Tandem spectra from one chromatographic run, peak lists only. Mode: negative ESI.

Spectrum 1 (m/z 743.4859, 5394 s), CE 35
255.186 0.040 | 279.323 0.108 | 413.501 0.079 | 483.495 0.032 | 507.319 0.300 | 508.341 0.668 | 509.365 0.391 | 681.073 1.000 | 699.789 0.050 | 726.781 0.045

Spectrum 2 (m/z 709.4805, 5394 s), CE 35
279.247 1.000 | 280.221 0.628 | 281.240 0.190 | 447.422 0.073 | 448.476 0.091 | 647.304 0.077 | 649.656 0.100 | 665.172 0.085 | 675.704 0.080 | 692.613 0.122

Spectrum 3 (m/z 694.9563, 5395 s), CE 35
279.270 0.044 | 433.429 0.024 | 468.458 0.020 | 606.780 0.021 | 630.890 1.000 | 640.447 0.024 | 648.965 0.021 | 675.194 0.030 | 676.972 0.091 | 677.766 0.021

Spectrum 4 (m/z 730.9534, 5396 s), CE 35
281.100 0.555 | 331.194 1.000 | 381.070 0.422 | 418.889 0.438 | 481.128 0.369 | 531.059 0.626 | 580.878 0.527 | 642.394 0.348 | 710.952 0.399 | 713.782 0.448

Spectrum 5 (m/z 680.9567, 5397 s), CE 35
269.264 0.186 | 323.293 0.231 | 331.064 0.223 | 333.895 0.207 | 368.410 0.188 | 634.517 0.309 | 636.635 0.190 | 637.348 0.290 | 662.367 1.000 | 663.550 0.697

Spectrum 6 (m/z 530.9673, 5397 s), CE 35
268.867 0.223 | 281.129 0.602 | 331.002 0.363 | 381.062 0.233 | 396.457 0.179 | 463.518 0.249 | 485.076 0.231 | 495.355 0.189 | 512.195 0.615 | 513.169 1.000

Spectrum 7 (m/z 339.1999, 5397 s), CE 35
169.937 0.057 | 183.042 0.896 | 184.103 0.117 | 197.175 0.093 | 198.058 0.049 | 275.112 0.129 | 279.201 0.106 | 293.262 0.068 | 321.289 1.000 | 323.162 0.095

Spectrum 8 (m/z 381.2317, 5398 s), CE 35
118.960 0.189 | 169.006 0.387 | 230.893 0.284 | 321.162 0.169 | 323.194 0.235 | 333.194 0.212 | 335.251 0.136 | 337.310 1.000 | 362.346 0.130 | 363.443 0.455

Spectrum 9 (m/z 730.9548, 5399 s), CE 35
279.119 0.670 | 281.054 0.977 | 331.231 1.000 | 369.213 0.880 | 380.931 0.831 | 481.053 0.816 | 531.060 0.619 | 710.800 0.669 | 713.594 0.733 | 714.792 0.971

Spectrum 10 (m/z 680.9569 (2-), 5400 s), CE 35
269.182 0.463 | 281.033 0.765 | 331.148 0.483 | 369.235 0.445 | 381.050 0.490 | 407.318 0.407 | 431.048 0.436 | 634.128 0.482 | 637.301 0.325 | 662.786 1.000

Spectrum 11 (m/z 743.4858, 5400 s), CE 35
277.238 0.076 | 279.155 0.078 | 280.308 0.074 | 507.268 0.130 | 508.247 0.518 | 509.280 0.383 | 681.058 1.000 | 699.299 0.043 | 725.101 0.039 | 727.643 0.055

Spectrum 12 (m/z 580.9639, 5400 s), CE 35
280.976 0.348 | 331.113 0.504 | 381.105 0.316 | 518.454 0.249 | 534.291 0.216 | 536.476 0.237 | 537.248 0.219 | 545.124 0.264 | 562.478 0.704 | 563.406 1.000

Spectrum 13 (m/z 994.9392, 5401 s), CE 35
612.907 0.099 | 743.098 0.089 | 752.554 0.064 | 851.141 0.091 | 859.749 0.092 | 898.627 0.089 | 931.001 1.000 | 950.772 0.268 | 974.920 0.167 | 977.112 0.187

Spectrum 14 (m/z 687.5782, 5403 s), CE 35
583.028 0.049 | 613.335 0.030 | 640.066 0.043 | 641.612 1.000 | 651.379 0.029 | 667.041 0.035 | 669.157 0.048 | 669.794 0.037 | 670.703 0.036 | 671.674 0.046

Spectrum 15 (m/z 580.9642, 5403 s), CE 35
281.041 0.645 | 331.157 1.000 | 522.012 0.433 | 523.318 0.511 | 532.858 0.390 | 536.416 0.798 | 539.301 0.570 | 544.315 0.816 | 562.317 0.691 | 563.407 0.437

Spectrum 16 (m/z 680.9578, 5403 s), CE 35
275.072 0.332 | 281.059 0.703 | 368.847 0.442 | 619.588 0.316 | 621.937 0.280 | 644.025 0.377 | 660.838 0.321 | 661.887 0.545 | 662.610 1.000 | 663.599 0.547

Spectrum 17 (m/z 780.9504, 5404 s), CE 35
495.417 0.164 | 701.331 0.230 | 709.709 0.122 | 715.178 0.210 | 717.160 0.139 | 719.705 0.116 | 734.435 0.116 | 737.210 0.526 | 742.032 0.119 | 762.439 1.000

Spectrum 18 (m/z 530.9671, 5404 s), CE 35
218.908 0.425 | 268.867 0.632 | 281.031 0.812 | 331.006 0.649 | 440.898 0.277 | 484.277 0.412 | 487.482 0.677 | 510.969 0.344 | 512.290 1.000 | 513.250 0.797

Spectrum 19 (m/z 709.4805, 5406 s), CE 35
279.236 1.000 | 429.368 0.036 | 447.214 0.130 | 448.327 0.026 | 692.030 0.030

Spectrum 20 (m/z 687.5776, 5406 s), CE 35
281.342 0.034 | 313.384 0.035 | 335.259 0.047 | 432.950 0.036 | 463.036 0.044 | 611.737 0.039 | 627.502 0.043 | 641.703 1.000 | 651.022 0.052 | 669.185 0.089

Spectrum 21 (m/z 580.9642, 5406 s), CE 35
318.952 0.366 | 331.131 0.690 | 518.708 0.354 | 522.526 0.476 | 534.418 0.444 | 535.315 0.832 | 536.297 0.485 | 545.164 0.362 | 562.325 0.562 | 563.439 1.000

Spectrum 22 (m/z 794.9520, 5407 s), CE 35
538.336 0.026 | 710.843 0.021 | 730.950 1.000 | 731.552 0.022 | 748.546 0.468 | 751.032 0.026 | 776.711 0.022

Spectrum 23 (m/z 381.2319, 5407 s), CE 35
168.878 0.294 | 231.056 0.161 | 293.350 0.122 | 303.182 0.132 | 319.288 0.173 | 321.293 0.138 | 337.411 1.000 | 352.765 0.129 | 353.724 0.121 | 362.246 0.145

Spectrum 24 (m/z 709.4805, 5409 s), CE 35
279.294 1.000 | 447.333 0.090 | 448.254 0.034 | 691.768 0.031

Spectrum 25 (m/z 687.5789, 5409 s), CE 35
281.207 0.062 | 467.407 0.043 | 479.426 0.031 | 599.170 0.040 | 623.196 0.036 | 625.525 0.031 | 641.646 1.000 | 643.733 0.038 | 660.444 0.059 | 669.148 0.128

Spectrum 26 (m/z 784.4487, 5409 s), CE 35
440.401 0.111 | 454.210 1.000 | 455.222 0.865 | 457.064 0.113 | 591.459 0.100 | 738.314 0.187 | 739.709 0.102 | 741.342 0.265 | 749.478 0.433 | 766.966 0.140

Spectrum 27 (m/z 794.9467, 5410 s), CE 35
464.124 0.022 | 537.213 0.049 | 579.461 0.029 | 675.369 0.030 | 730.892 1.000 | 748.589 0.552 | 750.495 0.030

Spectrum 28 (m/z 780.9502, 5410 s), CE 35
432.312 0.182 | 593.459 0.186 | 697.491 0.171 | 703.620 0.217 | 713.146 0.299 | 720.781 0.715 | 734.415 0.219 | 744.492 0.166 | 762.827 1.000 | 763.676 0.206

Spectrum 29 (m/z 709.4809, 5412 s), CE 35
279.207 1.000 | 280.231 0.272 | 447.328 0.143 | 448.248 0.026

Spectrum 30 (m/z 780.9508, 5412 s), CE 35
381.253 0.154 | 430.839 0.135 | 475.672 0.227 | 582.553 0.115 | 677.032 0.115 | 704.319 0.126 | 715.133 0.153 | 721.751 0.189 | 762.616 1.000 | 771.509 0.130

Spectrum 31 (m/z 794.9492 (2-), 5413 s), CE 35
464.172 0.023 | 538.256 0.032 | 730.927 1.000 | 748.551 0.179 | 750.979 0.056 | 774.913 0.046 | 776.525 0.052

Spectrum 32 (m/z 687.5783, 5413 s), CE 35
260.123 0.061 | 479.081 0.049 | 625.321 0.060 | 626.554 0.046 | 629.134 0.048 | 642.610 1.000 | 644.334 0.062 | 670.059 0.122 | 671.056 0.050 | 673.094 0.044

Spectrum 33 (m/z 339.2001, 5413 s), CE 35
182.940 1.000 | 197.059 0.071 | 198.195 0.082 | 271.197 0.066 | 275.155 0.062 | 277.343 0.123 | 281.259 0.064 | 295.271 0.291 | 321.213 0.559 | 323.294 0.130

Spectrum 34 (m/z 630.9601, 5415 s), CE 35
280.962 0.794 | 319.057 0.619 | 331.022 1.000 | 381.143 0.637 | 431.015 0.534 | 480.835 0.559 | 571.453 0.457 | 584.142 0.571 | 587.205 0.568 | 613.011 0.625

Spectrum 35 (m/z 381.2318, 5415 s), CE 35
119.040 0.132 | 168.964 0.213 | 230.991 0.183 | 309.166 0.163 | 321.341 0.115 | 323.370 0.176 | 337.372 1.000 | 339.295 0.112 | 362.733 0.157 | 363.388 0.949

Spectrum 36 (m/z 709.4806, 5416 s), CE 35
279.287 1.000 | 280.310 0.843 | 448.223 0.238 | 449.024 0.062 | 525.037 0.061 | 537.424 0.061 | 664.831 0.169 | 666.944 0.118 | 677.389 0.096 | 691.179 0.105

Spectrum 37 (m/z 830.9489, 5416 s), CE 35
281.065 0.914 | 297.079 0.430 | 466.545 0.445 | 500.342 0.652 | 551.633 0.595 | 553.185 0.483 | 555.410 0.492 | 782.774 0.625 | 784.372 0.403 | 811.968 1.000

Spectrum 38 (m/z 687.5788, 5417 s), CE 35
215.228 0.049 | 534.056 0.048 | 627.516 0.056 | 642.672 1.000 | 649.217 0.044 | 656.590 0.039 | 667.674 0.047 | 670.066 0.108 | 670.900 0.060 | 672.161 0.111

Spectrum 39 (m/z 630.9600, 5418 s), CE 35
280.981 0.707 | 331.072 0.375 | 381.247 0.617 | 431.125 1.000 | 567.381 0.218 | 584.357 0.300 | 585.126 0.437 | 587.364 0.433 | 612.395 0.223 | 613.049 0.261

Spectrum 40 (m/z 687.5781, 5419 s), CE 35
281.113 0.071 | 293.077 0.076 | 318.035 0.080 | 353.022 0.075 | 434.165 0.070 | 579.267 0.080 | 605.132 0.159 | 620.231 0.066 | 642.690 1.000 | 669.100 0.235

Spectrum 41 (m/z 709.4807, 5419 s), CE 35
279.191 0.915 | 280.234 1.000 | 281.311 0.110 | 353.245 0.103 | 448.498 0.188 | 522.166 0.076 | 665.105 0.113 | 690.893 0.098 | 693.175 0.190 | 694.251 0.082

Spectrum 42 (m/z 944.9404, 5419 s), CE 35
483.039 0.068 | 640.271 0.162 | 825.181 0.071 | 871.518 0.118 | 880.964 1.000 | 889.469 0.141 | 900.432 0.074 | 924.969 0.202 | 926.573 0.100 | 928.108 0.087

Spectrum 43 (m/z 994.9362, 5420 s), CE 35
380.924 0.089 | 811.028 0.065 | 868.377 0.083 | 893.955 0.063 | 895.098 0.045 | 930.963 1.000 | 950.912 0.059 | 958.529 0.110 | 974.734 0.197 | 977.396 0.091

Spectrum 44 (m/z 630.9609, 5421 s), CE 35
281.051 1.000 | 331.064 0.348 | 381.024 0.919 | 431.154 0.552 | 562.225 0.513 | 571.330 0.322 | 584.336 0.738 | 612.181 0.447 | 612.837 0.423 | 613.719 0.838

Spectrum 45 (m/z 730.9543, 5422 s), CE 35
218.846 0.254 | 331.117 0.497 | 380.767 0.397 | 431.373 0.304 | 469.659 0.230 | 583.960 0.353 | 672.081 0.369 | 684.235 0.337 | 686.948 0.602 | 712.722 1.000

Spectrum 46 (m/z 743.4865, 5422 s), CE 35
415.287 0.058 | 503.271 0.031 | 507.473 0.319 | 508.437 0.410 | 509.461 0.280 | 680.997 1.000 | 681.627 0.032 | 700.911 0.033 | 725.258 0.040 | 727.831 0.033

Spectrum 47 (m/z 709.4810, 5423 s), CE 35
279.255 1.000 | 280.229 0.735 | 448.350 0.135 | 507.249 0.057 | 593.526 0.105 | 649.277 0.077 | 665.082 0.077 | 665.882 0.055 | 667.777 0.051 | 693.456 0.225

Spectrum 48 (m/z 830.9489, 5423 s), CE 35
255.155 0.829 | 391.345 0.742 | 531.246 0.309 | 553.335 0.710 | 554.502 0.573 | 577.494 0.369 | 593.103 0.352 | 680.859 0.325 | 770.448 1.000 | 812.797 0.472

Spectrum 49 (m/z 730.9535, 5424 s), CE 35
279.084 0.488 | 330.905 0.838 | 381.081 0.922 | 469.261 0.555 | 662.843 0.483 | 667.185 1.000 | 675.442 0.571 | 676.778 0.534 | 685.451 0.488 | 713.210 0.562

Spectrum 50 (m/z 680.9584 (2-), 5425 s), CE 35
279.311 0.288 | 281.172 0.587 | 407.336 0.686 | 419.152 0.375 | 509.246 0.267 | 572.284 0.280 | 636.560 1.000 | 637.517 0.415 | 662.571 0.917 | 663.620 0.457

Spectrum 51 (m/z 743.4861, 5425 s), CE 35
255.240 0.036 | 277.326 0.025 | 279.317 0.103 | 414.353 0.029 | 507.291 0.194 | 508.367 0.502 | 509.453 0.261 | 680.932 1.000 | 726.798 0.032 | 727.572 0.031

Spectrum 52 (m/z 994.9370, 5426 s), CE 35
681.144 0.054 | 798.271 0.164 | 924.973 0.066 | 930.943 1.000 | 950.126 0.050 | 951.195 0.112 | 954.862 0.043 | 959.590 0.053 | 975.079 0.141 | 976.595 0.077

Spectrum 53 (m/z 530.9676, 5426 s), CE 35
169.005 0.177 | 280.960 0.412 | 331.064 0.667 | 434.473 0.244 | 486.387 0.465 | 487.517 0.230 | 500.770 0.287 | 501.438 0.167 | 513.062 1.000 | 513.756 0.171

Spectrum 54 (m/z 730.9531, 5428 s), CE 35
280.888 0.262 | 331.139 0.956 | 381.105 1.000 | 431.169 0.348 | 480.957 0.550 | 530.928 0.225 | 661.897 0.289 | 672.895 0.477 | 687.761 0.260 | 713.136 0.262

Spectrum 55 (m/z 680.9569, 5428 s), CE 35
219.022 0.217 | 280.788 0.199 | 407.471 0.220 | 423.433 0.135 | 481.157 0.241 | 588.533 0.254 | 601.629 0.262 | 619.574 0.170 | 637.511 0.337 | 662.506 1.000

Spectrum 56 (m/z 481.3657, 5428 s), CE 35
281.184 0.071 | 339.282 0.027 | 419.434 0.078 | 421.168 0.045 | 423.353 0.038 | 435.452 1.000 | 436.816 0.038 | 445.218 0.071 | 461.029 0.059 | 463.366 0.297

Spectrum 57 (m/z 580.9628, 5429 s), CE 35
281.107 0.182 | 331.180 0.464 | 380.966 0.363 | 519.715 0.238 | 522.586 0.192 | 534.231 0.187 | 535.451 0.282 | 537.467 0.373 | 562.555 0.721 | 563.458 1.000

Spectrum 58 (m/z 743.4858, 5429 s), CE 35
280.290 0.051 | 414.416 0.033 | 497.591 0.030 | 507.345 0.278 | 508.257 0.353 | 509.304 0.251 | 681.048 1.000 | 701.118 0.029 | 725.263 0.047 | 726.413 0.029

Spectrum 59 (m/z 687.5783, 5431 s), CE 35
541.379 0.038 | 599.310 0.035 | 629.428 0.027 | 641.734 1.000 | 644.223 0.029 | 649.027 0.033 | 666.885 0.033 | 667.930 0.038 | 669.781 0.040 | 671.350 0.098

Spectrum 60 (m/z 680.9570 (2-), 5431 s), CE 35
281.109 0.921 | 331.008 0.379 | 381.087 0.385 | 431.073 1.000 | 607.249 0.295 | 615.016 0.308 | 637.764 0.324 | 644.559 0.342 | 662.102 0.403 | 663.816 0.362

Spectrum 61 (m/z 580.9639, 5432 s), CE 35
281.164 0.245 | 331.133 0.292 | 380.846 0.217 | 518.650 0.201 | 521.536 0.244 | 535.260 0.401 | 536.375 0.264 | 537.367 0.304 | 562.382 0.475 | 563.491 1.000

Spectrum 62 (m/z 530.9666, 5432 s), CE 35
281.079 1.000 | 299.015 0.191 | 301.344 0.409 | 331.064 0.783 | 440.141 0.221 | 473.458 0.325 | 484.985 0.692 | 487.273 0.288 | 512.255 0.330 | 513.188 0.564

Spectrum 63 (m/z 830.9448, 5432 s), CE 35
255.287 0.357 | 269.115 0.367 | 381.249 0.220 | 391.328 0.295 | 553.569 1.000 | 569.712 0.271 | 598.279 0.267 | 786.723 0.766 | 810.855 0.375 | 812.775 0.694

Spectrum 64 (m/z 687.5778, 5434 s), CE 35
293.063 0.032 | 299.321 0.023 | 455.118 0.023 | 599.370 0.028 | 603.268 0.066 | 627.143 0.029 | 637.814 0.026 | 641.608 1.000 | 642.581 0.034 | 651.866 0.031

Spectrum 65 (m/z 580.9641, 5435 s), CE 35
281.115 0.733 | 331.085 0.536 | 381.131 0.403 | 465.475 0.272 | 508.519 0.203 | 534.667 0.212 | 536.430 0.535 | 537.466 0.525 | 561.201 0.296 | 563.254 1.000

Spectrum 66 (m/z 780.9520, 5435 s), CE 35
531.023 0.323 | 580.871 0.318 | 640.396 0.134 | 707.600 0.170 | 719.762 0.163 | 736.503 0.248 | 737.501 0.208 | 760.966 0.145 | 762.642 1.000 | 763.532 0.118

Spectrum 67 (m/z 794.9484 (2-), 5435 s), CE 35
475.296 0.025 | 537.378 0.043 | 730.998 1.000 | 748.442 0.170 | 750.648 0.033 | 776.709 0.050 | 777.604 0.022

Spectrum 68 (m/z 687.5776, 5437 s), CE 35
547.613 0.043 | 640.894 0.077 | 641.620 1.000 | 642.231 0.056 | 643.342 0.091 | 644.491 0.054 | 651.267 0.060 | 667.263 0.039 | 669.427 0.041 | 671.210 0.035

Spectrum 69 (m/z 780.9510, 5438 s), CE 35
331.017 0.417 | 381.083 0.335 | 467.228 0.149 | 496.567 0.157 | 679.020 0.136 | 719.493 0.180 | 736.530 0.301 | 746.545 0.250 | 761.372 0.307 | 762.597 1.000

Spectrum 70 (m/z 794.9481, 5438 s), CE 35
539.478 0.034 | 731.074 1.000 | 748.501 0.135 | 750.623 0.024 | 774.949 0.029

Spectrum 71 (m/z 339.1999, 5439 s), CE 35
169.886 0.044 | 183.040 1.000 | 184.063 0.132 | 198.076 0.072 | 275.331 0.093 | 277.228 0.162 | 293.290 0.046 | 295.290 0.453 | 321.317 0.643 | 323.285 0.100

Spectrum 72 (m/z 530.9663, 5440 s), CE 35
269.212 0.481 | 281.110 0.592 | 331.026 0.962 | 373.154 0.268 | 472.486 0.308 | 484.794 0.403 | 487.303 0.327 | 510.746 0.348 | 512.509 1.000 | 513.488 0.547

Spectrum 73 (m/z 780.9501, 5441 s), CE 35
331.047 0.166 | 380.836 0.258 | 581.204 0.208 | 634.350 0.160 | 712.747 0.371 | 716.276 0.205 | 734.768 0.214 | 737.028 0.335 | 762.424 1.000 | 763.393 0.532

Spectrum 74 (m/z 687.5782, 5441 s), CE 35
416.229 0.065 | 419.363 0.055 | 600.629 0.064 | 603.105 0.057 | 641.847 0.147 | 642.708 1.000 | 645.997 0.053 | 656.482 0.079 | 667.963 0.075 | 670.150 0.052

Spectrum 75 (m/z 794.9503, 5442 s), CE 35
710.232 0.026 | 730.955 1.000 | 732.781 0.021 | 748.580 0.197

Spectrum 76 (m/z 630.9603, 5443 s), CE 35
280.931 0.848 | 318.975 0.313 | 331.182 0.429 | 380.817 0.585 | 429.160 0.613 | 562.964 0.283 | 586.615 0.437 | 603.143 0.289 | 612.438 1.000 | 613.325 0.321

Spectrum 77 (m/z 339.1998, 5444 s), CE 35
169.953 0.076 | 183.053 1.000 | 184.056 0.127 | 198.121 0.056 | 259.281 0.074 | 271.232 0.107 | 275.267 0.091 | 295.242 0.637 | 321.236 0.843 | 323.202 0.125

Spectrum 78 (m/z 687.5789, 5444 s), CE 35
604.807 0.066 | 614.631 0.046 | 628.356 0.055 | 641.722 0.050 | 642.731 1.000 | 645.469 0.045 | 652.339 0.127 | 670.351 0.241 | 672.552 0.053 | 673.177 0.061

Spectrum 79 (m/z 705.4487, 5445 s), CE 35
277.234 1.000 | 445.264 0.326 | 450.358 0.134 | 621.060 0.145 | 637.216 0.145 | 658.292 0.128 | 659.102 0.246 | 660.584 0.139 | 686.872 0.935 | 687.763 0.586

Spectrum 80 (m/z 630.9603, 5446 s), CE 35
269.018 0.401 | 280.972 0.819 | 331.130 1.000 | 369.075 0.550 | 381.062 0.490 | 587.637 0.488 | 598.691 0.416 | 611.206 0.561 | 612.916 0.435 | 621.260 0.480

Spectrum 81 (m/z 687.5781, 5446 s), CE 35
320.396 0.053 | 357.878 0.033 | 581.162 0.108 | 626.886 0.067 | 642.154 0.128 | 642.823 1.000 | 644.449 0.086 | 668.787 0.036 | 670.006 0.114 | 672.183 0.137

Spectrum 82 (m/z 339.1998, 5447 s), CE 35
182.959 1.000 | 183.985 0.090 | 198.024 0.065 | 239.115 0.040 | 245.263 0.036 | 277.263 0.067 | 295.324 0.290 | 311.100 0.038 | 321.224 0.613 | 323.251 0.043

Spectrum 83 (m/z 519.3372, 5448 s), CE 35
265.030 0.139 | 465.147 0.083 | 473.458 0.101 | 475.375 0.421 | 476.351 0.064 | 500.792 0.125 | 501.443 1.000 | 502.456 0.266 | 503.362 0.258 | 504.472 0.174

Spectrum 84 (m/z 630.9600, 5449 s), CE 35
281.021 0.303 | 318.919 0.263 | 331.088 0.373 | 381.013 1.000 | 486.533 0.193 | 571.791 0.211 | 584.311 0.834 | 587.454 0.187 | 597.209 0.255 | 613.162 0.490

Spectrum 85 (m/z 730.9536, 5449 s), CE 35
279.194 0.679 | 281.042 0.403 | 381.045 0.930 | 503.522 0.528 | 658.732 0.397 | 687.625 0.470 | 711.159 0.675 | 712.506 1.000 | 713.280 0.663 | 714.823 0.403

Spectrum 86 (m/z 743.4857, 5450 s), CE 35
256.302 0.038 | 279.320 0.056 | 413.270 0.033 | 507.278 0.262 | 508.335 0.509 | 509.383 0.329 | 681.068 1.000 | 726.201 0.033 | 727.517 0.068 | 736.200 0.040

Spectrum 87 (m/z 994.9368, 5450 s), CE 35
392.897 0.059 | 474.443 0.040 | 563.142 0.110 | 613.263 0.051 | 723.207 0.120 | 725.615 0.111 | 794.284 0.044 | 930.947 1.000 | 975.248 0.116 | 977.180 0.043

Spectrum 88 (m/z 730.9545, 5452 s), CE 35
218.898 0.220 | 280.858 1.000 | 331.028 0.232 | 380.402 0.262 | 419.151 0.274 | 455.151 0.246 | 670.757 0.228 | 684.398 0.314 | 710.930 0.383 | 715.179 0.356

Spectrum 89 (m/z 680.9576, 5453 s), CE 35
255.246 0.370 | 280.819 0.298 | 331.091 0.497 | 381.206 0.222 | 430.867 0.218 | 577.421 0.218 | 620.961 0.216 | 660.812 0.389 | 662.811 1.000 | 663.625 0.546

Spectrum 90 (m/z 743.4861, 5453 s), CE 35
277.342 0.046 | 280.247 0.026 | 413.249 0.036 | 507.227 0.194 | 508.311 0.354 | 509.364 0.502 | 523.342 0.022 | 680.945 1.000 | 725.054 0.051 | 727.458 0.031

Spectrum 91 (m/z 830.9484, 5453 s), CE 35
255.229 0.436 | 391.365 0.551 | 572.406 0.422 | 575.179 0.766 | 647.168 0.415 | 681.015 0.415 | 756.953 0.751 | 812.055 0.448 | 812.846 1.000 | 813.707 0.469

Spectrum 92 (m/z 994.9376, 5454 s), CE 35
453.358 0.066 | 522.134 0.100 | 606.363 0.194 | 651.195 0.149 | 725.153 0.094 | 741.321 0.060 | 910.821 0.159 | 930.824 1.000 | 954.953 0.055 | 975.069 0.145

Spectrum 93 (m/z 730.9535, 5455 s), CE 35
281.120 0.632 | 380.994 0.326 | 430.933 0.396 | 481.147 0.342 | 531.109 0.322 | 581.315 0.424 | 673.558 0.254 | 684.170 0.349 | 712.435 1.000 | 713.530 0.340

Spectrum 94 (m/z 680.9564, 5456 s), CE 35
275.321 0.577 | 481.362 0.473 | 556.984 0.458 | 566.416 0.408 | 608.970 0.358 | 634.959 0.344 | 636.360 0.482 | 640.985 0.455 | 644.161 0.508 | 662.643 1.000

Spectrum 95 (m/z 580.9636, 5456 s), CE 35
281.077 0.260 | 331.114 0.304 | 381.032 0.372 | 431.034 0.278 | 512.898 0.295 | 521.368 0.449 | 536.004 0.278 | 537.480 0.399 | 562.020 0.607 | 563.170 1.000

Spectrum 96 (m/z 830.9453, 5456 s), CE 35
241.182 0.748 | 281.063 0.653 | 553.420 0.383 | 770.494 0.896 | 776.474 0.575 | 784.990 0.426 | 787.204 1.000 | 792.423 0.541 | 810.892 0.806 | 813.302 0.555

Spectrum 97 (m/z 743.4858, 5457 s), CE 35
256.314 0.064 | 277.308 0.040 | 279.229 0.067 | 507.339 0.226 | 508.339 0.385 | 509.358 0.260 | 652.275 0.037 | 681.056 1.000 | 705.140 0.043 | 725.017 0.072

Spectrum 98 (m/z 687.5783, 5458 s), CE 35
397.411 0.032 | 641.014 0.124 | 641.643 1.000 | 642.999 0.068 | 645.554 0.023 | 653.579 0.023 | 667.159 0.047 | 668.058 0.024 | 669.454 0.050 | 670.951 0.032

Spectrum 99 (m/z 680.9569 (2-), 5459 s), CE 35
281.169 0.501 | 331.115 0.462 | 370.268 0.385 | 380.880 0.571 | 603.106 0.342 | 634.809 0.512 | 636.555 0.582 | 637.567 0.540 | 662.229 0.823 | 663.375 1.000

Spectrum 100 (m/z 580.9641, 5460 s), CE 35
280.951 0.364 | 327.071 0.242 | 331.155 0.262 | 381.051 0.551 | 491.420 0.284 | 521.215 0.283 | 534.757 0.552 | 536.459 0.345 | 562.263 0.575 | 563.538 1.000

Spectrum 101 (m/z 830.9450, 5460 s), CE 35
241.105 0.583 | 553.480 0.782 | 571.775 0.648 | 577.225 0.777 | 631.019 0.911 | 729.373 0.678 | 792.285 0.549 | 794.529 1.000 | 812.507 0.992 | 813.705 0.871

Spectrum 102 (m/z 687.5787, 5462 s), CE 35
513.172 0.036 | 514.066 0.027 | 543.081 0.034 | 562.778 0.032 | 629.932 0.030 | 641.603 1.000 | 643.180 0.060 | 651.549 0.028 | 666.889 0.026 | 669.213 0.075

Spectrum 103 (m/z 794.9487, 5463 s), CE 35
420.227 0.023 | 464.222 0.039 | 538.284 0.031 | 731.032 1.000 | 748.389 0.594 | 749.066 0.040 | 751.131 0.026 | 774.929 0.068 | 776.486 0.031 | 777.666 0.043

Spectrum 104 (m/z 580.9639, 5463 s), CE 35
281.105 0.470 | 467.086 0.364 | 513.085 0.425 | 522.005 0.285 | 534.098 0.288 | 535.822 0.316 | 537.358 0.338 | 561.895 0.469 | 562.990 0.999 | 563.652 1.000

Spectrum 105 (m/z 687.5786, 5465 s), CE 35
423.494 0.026 | 539.831 0.025 | 626.289 0.026 | 627.316 0.034 | 641.555 1.000 | 666.984 0.030 | 668.235 0.036 | 671.917 0.049

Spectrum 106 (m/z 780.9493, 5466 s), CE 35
319.355 0.091 | 380.990 0.157 | 508.812 0.096 | 542.963 0.100 | 710.902 0.126 | 713.412 0.143 | 735.695 0.117 | 736.534 0.254 | 761.250 0.116 | 762.650 1.000

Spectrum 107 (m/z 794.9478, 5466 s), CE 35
464.231 0.023 | 710.395 0.036 | 730.984 1.000 | 748.577 0.215 | 762.335 0.025

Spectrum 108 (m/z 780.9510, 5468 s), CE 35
281.066 0.157 | 331.095 0.350 | 381.211 0.344 | 529.646 0.149 | 531.223 0.544 | 591.451 0.225 | 677.091 0.282 | 723.513 0.232 | 735.088 0.128 | 762.934 1.000

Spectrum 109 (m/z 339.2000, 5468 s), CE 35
169.917 0.060 | 183.013 1.000 | 184.113 0.084 | 196.992 0.043 | 198.092 0.110 | 252.911 0.088 | 271.334 0.043 | 295.190 0.275 | 321.306 0.627 | 323.333 0.142

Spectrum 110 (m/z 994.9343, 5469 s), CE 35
428.327 0.038 | 455.418 0.044 | 664.348 0.064 | 693.223 0.096 | 744.279 0.070 | 910.667 0.049 | 930.830 1.000 | 950.992 0.190 | 967.101 0.073 | 975.033 0.085

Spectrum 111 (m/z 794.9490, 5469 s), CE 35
539.621 0.028 | 730.941 1.000 | 748.451 0.163 | 750.770 0.027 | 776.887 0.031

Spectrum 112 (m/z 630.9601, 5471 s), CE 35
280.987 0.986 | 319.065 0.581 | 331.043 0.409 | 381.003 1.000 | 531.559 0.520 | 570.937 0.491 | 584.373 0.413 | 587.113 0.714 | 595.531 0.552 | 613.086 0.790

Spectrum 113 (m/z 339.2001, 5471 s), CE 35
170.001 0.060 | 182.986 1.000 | 197.007 0.070 | 198.061 0.137 | 239.122 0.053 | 275.292 0.068 | 281.149 0.049 | 295.342 0.317 | 321.212 0.660 | 323.281 0.098

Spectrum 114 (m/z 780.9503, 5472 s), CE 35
317.695 0.161 | 439.409 0.209 | 664.349 0.236 | 676.620 0.100 | 706.370 0.119 | 708.355 0.159 | 736.427 0.159 | 744.307 0.173 | 758.033 0.171 | 762.606 1.000

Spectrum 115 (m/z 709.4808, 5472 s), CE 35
279.246 0.950 | 280.312 1.000 | 281.190 0.102 | 430.521 0.056 | 447.243 0.055 | 509.294 0.072 | 523.767 0.079 | 666.435 0.105 | 677.370 0.062 | 690.957 0.079

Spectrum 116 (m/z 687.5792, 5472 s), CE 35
575.287 0.039 | 591.290 0.050 | 616.699 0.060 | 641.896 0.228 | 642.794 1.000 | 644.433 0.099 | 652.597 0.046 | 667.898 0.059 | 669.586 0.054 | 670.391 0.107

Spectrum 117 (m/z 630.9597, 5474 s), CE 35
218.953 0.456 | 281.038 0.576 | 331.204 0.918 | 381.015 0.713 | 431.007 1.000 | 585.616 0.466 | 591.155 0.446 | 591.981 0.375 | 612.341 0.884 | 613.352 0.969

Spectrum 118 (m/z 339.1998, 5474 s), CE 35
169.916 0.070 | 183.002 1.000 | 183.965 0.075 | 197.109 0.089 | 198.035 0.075 | 271.294 0.055 | 275.295 0.064 | 295.256 0.295 | 321.301 0.425 | 323.265 0.064

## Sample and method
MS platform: LTQ-FT (Thermo Fisher Scientific)
This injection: a blank or control run
Study: LC-MS analysis of parsley
